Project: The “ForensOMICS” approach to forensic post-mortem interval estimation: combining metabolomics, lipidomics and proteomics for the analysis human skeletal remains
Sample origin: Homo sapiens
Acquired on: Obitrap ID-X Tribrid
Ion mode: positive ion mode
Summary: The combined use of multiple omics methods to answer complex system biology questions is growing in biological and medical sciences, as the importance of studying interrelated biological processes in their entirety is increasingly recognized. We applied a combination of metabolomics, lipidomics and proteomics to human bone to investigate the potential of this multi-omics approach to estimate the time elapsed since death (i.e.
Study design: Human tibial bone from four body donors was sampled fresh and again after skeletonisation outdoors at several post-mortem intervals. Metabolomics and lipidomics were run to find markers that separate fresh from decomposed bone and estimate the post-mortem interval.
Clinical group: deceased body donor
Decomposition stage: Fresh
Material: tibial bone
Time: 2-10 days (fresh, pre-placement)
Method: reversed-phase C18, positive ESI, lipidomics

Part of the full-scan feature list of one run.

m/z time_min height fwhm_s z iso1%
422.3857 7.27 1.0e6 3 - -
469.3623 7.27 1.0e6 3 - -
594.9478 7.27 9.9e5 14 - -
612.7623 7.27 9.7e5 12 - -
378.3594 7.27 7.5e5 14 - -
509.7001 7.27 7.1e5 8 - -
641.7787 7.27 6.0e5 6 - -
898.6841 7.27 5.9e5 14 - -
666.4679 7.27 5.8e5 20 - -
659.5200 7.28 1.6e6 12 - -
506.4943 7.28 1.5e6 4 1 38
578.7484 7.29 5.8e5 5 - -
660.5249 7.31 6.3e5 12 - -
919.7432 7.33 2.3e6 30 - -
744.5887 7.33 1.6e6 7 1 54
719.6077 7.33 1.5e6 6 1 39
792.6357 7.33 6.9e5 7 - -
798.6826 7.33 5.4e5 7 - -
567.3630 7.35 5.7e5 7 - -
1169.8546 7.36 2.0e6 4 1 35
622.1061 7.36 1.8e6 5 - -
636.7818 7.36 1.6e6 5 - -
890.7085 7.36 1.6e6 10 - -
799.6497 7.36 1.6e6 8 1 35
687.4341 7.36 1.1e6 4 - -
731.4600 7.36 1.1e6 5 2 92
700.5587 7.36 1.0e6 3 - -
924.6423 7.36 9.7e5 5 - -
796.6675 7.36 9.6e5 6 1 58
924.7000 7.36 9.4e5 19 - -
779.0503 7.36 9.3e5 4 - -
895.6643 7.36 9.1e5 3 - -
640.5371 7.36 8.6e5 8 - -
666.1327 7.36 8.6e5 4 - -
753.9749 7.36 8.4e5 8 - -
627.1034 7.36 8.2e5 9 - -
803.6015 7.36 7.3e5 5 1 70
523.0027 7.36 7.3e5 4 - -
909.6237 7.36 7.1e5 4 - -
506.3941 7.36 6.9e5 6 - -
878.6713 7.36 6.6e5 7 - -
747.5683 7.36 6.5e5 4 - -
881.1175 7.36 6.4e5 6 - -
824.6983 7.36 6.2e5 7 - -
710.5939 7.36 6.2e5 13 - -
673.4969 7.36 5.8e5 8 - -
829.6171 7.36 5.7e5 11 - -
682.5643 7.36 5.6e5 10 - -
990.1816 7.36 5.6e5 5 - -
770.6513 7.36 5.3e5 12 - -
522.5983 7.37 1.4e6 4 1 41
790.5588 7.37 1.2e6 6 - -
897.6798 7.37 9.8e5 23 - -
827.6805 7.38 1.2e6 14 - -
651.7911 7.38 8.4e5 5 - -
493.6519 7.38 6.6e5 11 - -
1082.8056 7.38 5.4e5 11 - -
824.5400 7.38 5.3e5 4 - -
567.0287 7.39 8.2e5 7 - -
852.6930 7.42 1.2e6 14 1 58
734.6144 7.45 1.0e6 5 - -
850.5553 7.46 6.6e5 5 1 71
708.5786 7.46 5.6e5 11 - -
363.3117 7.47 6.5e5 4 - -
755.5925 7.47 6.2e5 6 - -
583.7456 7.47 5.6e5 8 - -
852.6542 7.47 5.4e5 11 - -
656.7886 7.47 5.4e5 5 - -
923.6949 7.53 1.6e6 28 - -
764.6029 7.53 6.5e5 8 - -
854.7061 7.53 5.7e5 15 - -
581.7039 7.53 5.4e5 9 - -
878.6705 7.53 5.3e5 6 - -
783.6387 7.54 2.4e6 5 - -
792.6355 7.54 6.8e5 12 1 62
717.5239 7.54 5.7e5 19 - -
801.0630 7.55 5.4e5 19 - -
700.5727 7.57 2.3e6 6 1 48
564.4716 7.58 6.3e5 4 - -
561.4504 7.60 6.7e5 8 - -
583.7458 7.60 5.3e5 11 - -
608.5263 7.61 2.1e6 6 1 38
563.4680 7.61 1.6e6 5 - -
712.5735 7.61 8.9e5 7 1 49
637.1163 7.61 7.5e5 10 - -
866.6009 7.61 6.2e5 5 - -
790.6218 7.61 6.0e5 8 - -
972.7858 7.61 2.1e6 14 1 64
1140.8197 7.61 2.0e6 3 1 55
1097.7978 7.61 1.5e6 3 - -
988.7817 7.61 1.3e6 4 1 79
808.5841 7.61 1.2e6 4 - -
982.7919 7.61 1.2e6 13 1 42
538.5207 7.61 1.1e6 5 1 35
970.7686 7.61 1.0e6 4 1 79
874.7147 7.61 9.0e5 5 - -
794.6512 7.61 8.9e5 13 1 48
955.7617 7.61 8.6e5 23 - -
1022.8236 7.61 8.6e5 8 - -
726.6257 7.61 8.3e5 5 - -
698.5940 7.61 8.2e5 5 - -
624.9585 7.61 7.6e5 5 - -
840.6559 7.61 7.5e5 6 - -
665.7982 7.61 6.8e5 20 - -
709.9484 7.61 6.8e5 4 - -
849.6994 7.61 6.7e5 6 - -
978.7594 7.61 6.5e5 6 1 63
740.6043 7.61 6.4e5 11 - -
981.7794 7.61 6.1e5 4 - -
930.7757 7.61 6.1e5 16 - -
995.8315 7.61 6.1e5 4 - -
629.4707 7.61 6.0e5 8 - -
757.0378 7.61 5.9e5 12 - -
656.5325 7.61 5.7e5 11 - -
658.4760 7.61 5.6e5 8 - -
823.6856 7.61 5.5e5 24 - -
627.1033 7.61 5.5e5 11 3 120
820.6677 7.61 5.4e5 18 - -
1052.7674 7.62 2.4e6 3 1 47
916.7247 7.62 2.1e6 8 1 60
876.6625 7.62 2.0e6 3 1 52
920.6890 7.62 1.7e6 4 1 81
884.7176 7.62 1.4e6 13 - -
744.5855 7.62 1.2e6 3 - -
766.6209 7.62 8.6e5 9 1 65
547.4733 7.62 8.1e5 9 - -
818.6507 7.62 7.9e5 9 1 56
776.5737 7.62 7.7e5 5 - -
612.7622 7.62 7.4e5 13 - -
780.6005 7.62 6.0e5 15 - -
888.6939 7.62 5.9e5 4 - -
964.7153 7.63 2.3e6 5 1 55
832.6364 7.63 2.2e6 5 1 35
644.4959 7.63 2.1e6 8 1 30
1184.8464 7.63 2.0e6 3 1 53
1008.7413 7.63 2.0e6 4 1 60
912.7488 7.63 1.9e6 14 - -
782.6150 7.63 1.6e6 5 - -
738.5894 7.63 1.4e6 6 1 56
732.5480 7.63 1.4e6 4 - -
943.7230 7.63 1.4e6 21 - -
684.5643 7.63 1.3e6 8 - -
731.5445 7.63 1.1e6 3 - -
940.7084 7.63 1.0e6 7 - -
628.5004 7.63 9.4e5 4 - -
628.4646 7.63 8.7e5 11 - -
557.4458 7.63 8.6e5 7 - -
941.7845 7.63 8.1e5 15 - -
924.6425 7.63 8.1e5 7 - -
466.4117 7.63 8.1e5 18 - -
1006.8313 7.63 7.1e5 4 1 54
768.6353 7.63 7.1e5 6 - -
801.5854 7.63 7.1e5 8 - -
621.3946 7.63 6.9e5 24 - -
710.5936 7.63 6.6e5 4 - -
794.6148 7.63 6.4e5 14 - -
664.4616 7.63 6.3e5 14 - -
716.5536 7.63 6.2e5 8 - -
510.4378 7.63 5.9e5 15 - -
859.1051 7.63 5.5e5 9 - -
672.4912 7.63 5.5e5 18 - -
509.7002 7.63 5.4e5 16 - -
750.5896 7.63 5.3e5 4 - -
1072.3095 7.64 9.9e5 6 - -
748.5838 7.64 9.0e5 5 - -
539.7199 7.67 6.5e5 21 - -
582.5105 7.68 2.1e6 9 1 41
587.4659 7.68 1.5e6 7 - -
915.6915 7.68 1.1e6 19 - -
850.6774 7.68 1.1e6 10 - -
1073.3098 7.68 9.9e5 5 1 98
567.0285 7.68 6.5e5 14 - -
508.3271 7.68 5.6e5 36 - -
951.8055 7.70 1.2e6 15 - -
865.5977 7.70 1.1e6 8 - -
924.7820 7.70 1.0e6 20 - -
939.7695 7.71 2.2e6 19 1 70
966.7236 7.71 1.1e6 11 - -
828.6574 7.71 1.1e6 3 1 39
700.5722 7.71 9.1e5 4 1 61
994.8261 7.71 7.6e5 9 - -
540.4121 7.71 6.6e5 12 - -
871.6656 7.71 6.2e5 20 - -
672.5271 7.71 6.0e5 10 - -
757.0376 7.71 6.0e5 14 - -
638.6101 7.71 5.8e5 4 - -
909.6251 7.71 5.8e5 9 - -
851.6809 7.71 5.7e5 5 - -
797.4997 7.71 5.4e5 10 - -
519.7129 7.72 6.6e5 18 - -
1098.0152 7.75 9.5e5 4 1 85
510.0348 7.76 6.6e5 9 - -
493.6520 7.76 5.9e5 8 - -
847.6647 7.76 5.3e5 4 - -
902.1285 7.77 2.3e6 4 - -
976.8173 7.77 2.2e6 12 - -
1096.7949 7.77 2.1e6 2 - -
924.1420 7.77 1.8e6 2 - -
854.6721 7.77 1.6e6 7 - -
793.0665 7.77 1.5e6 3 - -
726.6259 7.77 1.5e6 6 1 33
855.6746 7.77 1.4e6 8 1 36
621.7719 7.77 1.4e6 13 - -
573.4892 7.77 1.3e6 6 - -
668.6204 7.77 1.3e6 4 1 46
698.5945 7.77 1.2e6 6 1 41
775.4865 7.77 1.1e6 2 2 52
770.6151 7.77 1.1e6 8 1 73
902.6305 7.77 1.1e6 4 - -
842.7083 7.77 1.1e6 7 1 59
910.1261 7.77 1.1e6 5 - -
810.6833 7.77 1.0e6 8 1 44
656.5328 7.77 8.1e5 11 - -
942.7438 7.77 8.0e5 10 - -
549.4532 7.77 7.9e5 3 - -
729.5970 7.77 7.5e5 6 - -
584.4383 7.77 7.4e5 24 - -
665.9226 7.77 7.4e5 11 - -
747.5692 7.77 7.3e5 6 - -
610.1858 7.77 7.3e5 6 1 57
513.4205 7.77 7.2e5 19 - -
687.9358 7.77 7.0e5 16 - -
740.6056 7.77 6.8e5 5 1 73
967.6667 7.77 6.6e5 7 2 117
840.6920 7.77 6.6e5 12 - -
583.5785 7.77 6.6e5 5 - -
408.3700 7.77 6.1e5 41 - -
880.7598 7.77 6.0e5 17 - -
881.1194 7.77 5.9e5 6 - -
875.7171 7.77 5.9e5 6 - -
651.7919 7.77 5.8e5 7 - -
827.6003 7.77 5.7e5 18 - -
598.4210 7.77 5.6e5 8 - -
569.0711 7.77 5.5e5 4 - -
622.4414 7.78 9.6e5 4 - -
896.7533 7.79 2.2e6 13 1 54
755.6227 7.79 1.5e6 6 - -
790.5900 7.79 1.2e6 4 - -
731.5446 7.79 8.6e5 6 - -
748.5849 7.79 8.1e5 4 1 50
725.6138 7.79 7.0e5 7 - -
768.6355 7.79 5.5e5 6 - -
808.6307 7.80 1.9e6 7 - -
873.6806 7.80 1.3e6 7 1 50
613.4815 7.80 1.3e6 6 - -
782.6505 7.80 1.3e6 9 - -
752.6411 7.80 1.0e6 7 1 66
977.8218 7.80 9.9e5 13 - -
636.5577 7.80 7.7e5 6 - -
764.6048 7.80 7.5e5 8 1 67
829.6819 7.80 7.4e5 6 1 50
509.7003 7.80 5.8e5 17 - -
718.5764 7.83 1.7e6 6 1 44
812.6181 7.83 1.4e6 6 - -
724.6105 7.83 1.3e6 8 - -
757.5601 7.83 1.1e6 6 1 62
809.6355 7.83 1.0e6 4 - -
942.7090 7.83 9.9e5 12 - -
536.4049 7.83 8.3e5 10 - -
992.8117 7.86 1.8e6 10 1 54
813.6222 7.86 1.0e6 6 - -
554.3951 7.86 5.8e5 16 - -
974.8023 7.87 2.4e6 4 1 63
834.6468 7.87 2.3e6 5 1 43
990.7978 7.87 2.1e6 5 1 72
941.7070 7.87 2.0e6 19 - -
744.5892 7.87 1.7e6 4 1 35
899.6959 7.87 1.6e6 13 1 46
953.7438 7.87 1.6e6 13 - -
866.7088 7.87 1.4e6 14 - -
904.7606 7.87 1.4e6 9 1 74
878.7443 7.87 1.3e6 10 1 72
564.5365 7.87 1.1e6 5 1 45
826.6778 7.87 1.1e6 4 1 63
906.7761 7.87 1.1e6 9 1 66
808.6684 7.87 9.6e5 8 1 46
825.6998 7.87 9.4e5 5 - -
1024.8402 7.87 8.3e5 4 - -
836.6998 7.87 8.3e5 8 - -
970.7411 7.87 7.3e5 10 - -
848.6994 7.87 6.3e5 6 - -
998.8240 7.87 6.2e5 12 - -
841.6951 7.87 6.0e5 15 - -
1038.7803 7.87 6.0e5 7 - -
1052.8707 7.87 5.9e5 4 - -
797.4998 7.87 5.6e5 14 - -
745.6239 7.88 1.7e6 5 1 37
774.6022 7.88 1.1e6 5 1 54
812.6593 7.88 8.9e5 24 1 72
932.7928 7.89 6.6e5 8 1 62
598.0873 7.90 7.9e5 7 3 60
646.9718 7.90 5.7e5 13 - -
538.0122 7.91 8.8e5 6 - -
785.6348 7.91 7.3e5 14 - -
706.4972 7.95 1.7e6 5 - -
784.6314 7.95 1.7e6 10 - -
723.5319 7.95 1.2e6 8 - -
731.4933 7.95 9.1e5 7 - -
664.5251 7.95 8.1e5 4 - -
1194.8873 7.95 2.2e6 4 1 83
773.5396 7.95 1.8e6 8 1 59
707.4952 7.95 1.6e6 7 - -
797.6550 7.95 1.2e6 6 - -
1199.8424 7.95 1.0e6 4 - -
668.2974 7.95 8.8e5 3 - -
658.6653 7.95 8.5e5 5 - -
880.6873 7.95 8.2e5 21 - -
664.3928 7.95 8.0e5 3 - -
750.5225 7.95 6.9e5 7 1 54
537.3962 7.96 1.1e6 4 - -
672.5417 7.96 9.5e5 3 1 49
597.7528 7.96 9.3e5 21 - -
751.5557 7.96 9.0e5 8 - -
684.5401 7.97 5.8e5 3 - -
709.4566 7.97 5.6e5 4 - -
557.4460 7.98 5.5e5 15 - -
722.5284 7.99 2.0e6 8 - -
683.0006 7.99 1.6e6 9 - -
721.5082 7.99 7.3e5 7 - -
581.7040 7.99 6.1e5 17 3 101
837.6654 8.00 1.8e6 17 - -
967.7228 8.00 1.7e6 16 - -
848.6621 8.00 8.8e5 6 - -
602.4443 8.01 1.6e6 7 - -
881.6875 8.01 1.2e6 21 - -
710.5581 8.01 9.9e5 7 - -
496.3863 8.01 6.9e5 19 - -
742.6206 8.01 6.1e5 4 - -
689.5265 8.01 5.9e5 18 - -
762.6263 8.01 5.8e5 9 - -
779.0503 8.01 5.7e5 10 - -
717.5233 8.01 5.6e5 14 - -
572.9351 8.01 5.6e5 5 - -
899.6958 8.04 1.8e6 8 1 55
827.6808 8.04 1.1e6 9 - -
773.6227 8.04 1.0e6 10 - -
684.5771 8.04 9.0e5 8 - -
1024.8393 8.04 5.3e5 6 - -
829.6607 8.05 1.1e6 5 - -
803.6019 8.06 6.4e5 8 - -
757.0370 8.06 5.8e5 6 - -
534.3884 8.07 8.4e5 4 - -
926.7162 8.08 2.0e6 20 - -
866.7081 8.08 1.8e6 13 - -
828.6573 8.08 1.7e6 5 - -
537.5369 8.08 1.7e6 4 1 42
1008.8439 8.08 8.3e5 10 1 64
750.6254 8.08 7.7e5 9 1 66
841.6945 8.08 6.9e5 7 - -
552.6880 8.08 6.6e5 24 - -
834.6147 8.08 6.1e5 10 - -
628.4651 8.08 6.1e5 14 - -
888.6946 8.08 5.8e5 14 - -
726.5880 8.08 2.5e6 6 1 49
806.6511 8.08 1.5e6 13 1 49
712.6085 8.08 1.4e6 14 1 39
897.6802 8.08 1.3e6 14 - -
852.6927 8.08 1.2e6 8 1 70
582.5946 8.08 1.0e6 3 - -
842.6720 8.08 9.3e5 24 1 65
924.6429 8.08 8.5e5 17 - -
859.1053 8.08 6.8e5 12 - -
612.7627 8.08 6.7e5 10 - -
805.6402 8.08 6.4e5 6 - -
729.5293 8.08 6.2e5 3 - -
554.3946 8.08 6.0e5 14 - -
819.5120 8.08 5.9e5 18 2 80
698.5942 8.08 5.8e5 5 - -
422.3859 8.08 5.7e5 15 - -
627.4374 8.08 5.6e5 4 - -
1007.8331 8.08 5.5e5 10 - -
712.5734 8.09 1.1e6 5 1 43
524.7102 8.11 8.7e5 14 - -
539.7201 8.12 7.1e5 4 - -
792.6363 8.13 2.0e6 6 - -
800.6250 8.15 1.2e6 5 1 77
909.6250 8.15 6.5e5 5 - -
738.5895 8.16 1.3e6 4 1 40
439.3840 8.16 6.4e5 33 - -
1036.8753 8.16 5.3e5 10 - -
804.6369 8.17 1.0e6 11 - -
898.6853 8.17 5.7e5 11 - -
627.1036 8.17 5.5e5 17 - -
923.6955 8.18 2.0e6 22 - -
917.7093 8.18 1.9e6 9 - -
950.7228 8.18 1.5e6 32 - -
711.5982 8.18 1.4e6 9 - -
826.6402 8.18 1.1e6 5 1 54
790.6576 8.18 9.1e5 7 - -
742.6197 8.18 9.1e5 6 - -
714.5889 8.18 7.2e5 6 - -
508.3271 8.18 7.0e5 22 - -
832.6695 8.18 6.9e5 6 1 57
1006.8301 8.18 6.5e5 8 - -
797.4998 8.18 6.4e5 16 - -
552.5365 8.18 1.4e6 5 - -
534.5261 8.19 8.8e5 4 1 49
893.7273 8.20 2.4e6 20 - -
750.5895 8.20 2.3e6 4 1 46
949.7180 8.20 2.3e6 21 - -
